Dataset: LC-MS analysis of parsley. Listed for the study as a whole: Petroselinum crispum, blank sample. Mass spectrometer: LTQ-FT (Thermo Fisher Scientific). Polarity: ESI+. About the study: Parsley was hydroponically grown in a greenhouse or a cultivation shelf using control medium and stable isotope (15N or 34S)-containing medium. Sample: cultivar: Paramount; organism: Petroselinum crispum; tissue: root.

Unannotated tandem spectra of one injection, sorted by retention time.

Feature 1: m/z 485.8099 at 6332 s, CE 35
strong (>30%): 449.4759 468.0007 472.9106 477.0937 480.3983
medium (5-30%): 406.8116 441.8028 460.4585 479.4307 481.1423

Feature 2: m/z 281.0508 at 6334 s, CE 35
strong (>30%): 265.1085
medium (5-30%): 249.0554 262.8385

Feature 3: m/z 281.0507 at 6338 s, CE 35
strong (>30%): 265.0762
medium (5-30%): 249.0674 262.7640
weak (<5%): 266.1139

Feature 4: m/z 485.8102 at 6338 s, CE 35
strong (>30%): 384.0663 405.7568 423.7668 444.3930 461.3878 463.4117 467.2241
medium (5-30%): 407.0152 413.6654 433.8257

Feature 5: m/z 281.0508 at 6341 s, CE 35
strong (>30%): 265.0349
medium (5-30%): 249.0139 262.8841
weak (<5%): 266.0793

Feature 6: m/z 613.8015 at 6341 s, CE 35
strong (>30%): 523.7584 541.3820 585.1395 605.1304
medium (5-30%): 376.2173 580.3201 586.7321 592.0853 596.0511 598.0356

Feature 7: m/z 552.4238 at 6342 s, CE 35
strong (>30%): 477.8065 505.8349 508.1530 515.9166 521.3914 524.0628 529.7679 534.7533 539.2437 540.1542

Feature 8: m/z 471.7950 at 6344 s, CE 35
strong (>30%): 292.1309 332.0479 393.8988 427.6555 428.4644 433.8499 448.8857 451.0205 454.0255 456.4935

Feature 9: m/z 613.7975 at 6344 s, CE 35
strong (>30%): 454.2560 523.8334 541.5728 564.3534 577.1884 579.8963 585.2720 593.0259 596.6075 607.5666

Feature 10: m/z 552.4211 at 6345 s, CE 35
strong (>30%): 409.8768 492.8681 509.0567 515.2380 520.9202 528.1756 533.7077 538.6448 540.0826 542.7911

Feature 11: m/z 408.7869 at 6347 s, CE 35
strong (>30%): 318.9167
medium (5-30%): 364.1967
weak (<5%): 334.7410 390.7917

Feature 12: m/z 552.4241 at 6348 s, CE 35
strong (>30%): 377.8141 451.9409 462.8804 477.8271 502.5579 506.3627 516.2698 533.7627 534.7968 542.6648

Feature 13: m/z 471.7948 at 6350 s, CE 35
strong (>30%): 411.9877 434.4298 435.3587 448.4545 453.4927 457.7256 462.1812
medium (5-30%): 426.9942 450.4448 455.8455

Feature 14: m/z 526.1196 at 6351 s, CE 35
strong (>30%): 451.8416 466.7195 497.7255 511.7385 523.4805
medium (5-30%): 435.8665 437.6761 469.1848 489.2989 508.0042

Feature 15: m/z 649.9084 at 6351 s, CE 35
strong (>30%): 565.8705 592.0038 606.0999 624.5032 635.3176
medium (5-30%): 546.8789 613.4633 626.8973 631.5740 636.5714

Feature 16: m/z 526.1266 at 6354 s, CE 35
strong (>30%): 451.8859 497.4974 507.9144
medium (5-30%): 401.7328 453.7842 469.4244 470.1922 481.2540 494.0275 512.1572

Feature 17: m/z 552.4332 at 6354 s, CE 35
strong (>30%): 377.8456 450.6932 477.8383 492.0881 517.8054 523.8475 530.9156 536.8598 537.8900 545.1790

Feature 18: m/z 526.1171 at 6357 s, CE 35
strong (>30%): 436.9495 451.9025 497.9391 508.8398 510.4529 512.4928 523.9609
medium (5-30%): 435.8522 488.1426 498.5869

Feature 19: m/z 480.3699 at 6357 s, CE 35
strong (>30%): 389.7349 390.8167 434.7245 435.8188
medium (5-30%): 318.8149 444.9646 455.1292 457.0341 461.8021 464.9618

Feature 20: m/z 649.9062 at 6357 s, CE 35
strong (>30%): 527.8694 573.2875 577.1459 600.6113 604.3140 612.4518 620.4563 628.2775 631.5634 637.7009

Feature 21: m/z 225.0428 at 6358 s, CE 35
strong (>30%): 207.0157 209.0529
medium (5-30%): 211.1538 219.9377
weak (<5%): 152.9621 178.9382 181.1140 187.1611 197.0785

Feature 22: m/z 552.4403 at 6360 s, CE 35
strong (>30%): 408.9908 461.8508 492.6503 508.5445 523.8347 533.7512 534.8682 536.5627 542.8431
medium (5-30%): 525.5974

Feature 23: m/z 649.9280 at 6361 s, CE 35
strong (>30%): 558.2435 567.5616 576.8824 578.9285 583.4913 622.0544 634.7585

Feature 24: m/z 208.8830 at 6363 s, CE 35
strong (>30%): 190.9111
medium (5-30%): 193.0024

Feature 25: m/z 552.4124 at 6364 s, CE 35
strong (>30%): 460.3086 477.7820 479.7593 521.7869 528.9727 534.1703 540.8856 544.6522
medium (5-30%): 378.0746 508.7648

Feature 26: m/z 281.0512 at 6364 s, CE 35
strong (>30%): 265.0960
medium (5-30%): 249.0955 262.8542

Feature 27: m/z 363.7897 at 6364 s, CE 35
strong (>30%): 318.8176 319.8355
medium (5-30%): 273.7975 291.9738 335.9283
weak (<5%): 327.0510 337.0038 345.9446 350.4068

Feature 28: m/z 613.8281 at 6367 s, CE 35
strong (>30%): 523.7771 566.3002 572.3712 577.2471 583.3374 595.4277 605.0071
medium (5-30%): 578.4490

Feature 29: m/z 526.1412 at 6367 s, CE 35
strong (>30%): 451.8032 472.3293 481.6517 509.2025
medium (5-30%): 396.8624 435.8683 452.8088 495.5854 507.7740 508.5596

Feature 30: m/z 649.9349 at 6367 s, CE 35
strong (>30%): 544.4633 587.7039 628.4338 645.3181
medium (5-30%): 623.5842
